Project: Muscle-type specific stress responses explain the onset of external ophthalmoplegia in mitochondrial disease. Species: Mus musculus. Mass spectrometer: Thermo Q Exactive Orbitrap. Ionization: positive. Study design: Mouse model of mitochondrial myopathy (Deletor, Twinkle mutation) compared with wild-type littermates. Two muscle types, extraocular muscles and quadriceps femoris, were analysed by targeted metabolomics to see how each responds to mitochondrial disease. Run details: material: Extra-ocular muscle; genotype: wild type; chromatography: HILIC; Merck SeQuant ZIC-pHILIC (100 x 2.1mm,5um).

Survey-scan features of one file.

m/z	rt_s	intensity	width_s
137.081	349	9.9e5	6
366.152	349	7.5e5	14
256.147	349	1.4e5	12
218.123	349	1.3e5	22
114.062	350	1.2e6	14
72.081	350	3.8e5	9
181.053	350	3.0e5	26
114.076	350	1.5e5	16
156.102	350	9.9e4	20
368.202	351	2.3e5	17
228.269	351	1.8e5	28
132.077	351	1.6e5	20
292.190	351	1.6e5	15
255.144	352	1.0e6	22
152.071	352	9.6e4	15
137.046	354	1.5e6	6
119.070	354	7.2e5	6
205.047	354	1.6e5	19
115.050	354	1.2e5	15
229.173	354	1.1e5	9
267.159	354	9.7e4	70
318.191	355	6.3e5	27
168.095	355	2.3e5	6
320.294	355	1.5e5	21
326.157	355	1.3e5	19
214.099	355	1.2e5	21
212.149	355	1.2e5	14
114.055	356	3.1e5	14
148.133	356	1.1e5	12
144.175	357	6.0e5	22
394.199	357	2.7e5	17
70.065	357	2.0e5	17
420.222	357	1.9e5	14
253.093	357	1.4e5	14
167.076	357	1.2e5	20
328.177	357	1.2e5	7
188.092	357	1.2e5	24
103.054	358	7.4e5	7
230.152	358	5.9e5	26
229.164	358	4.9e5	31
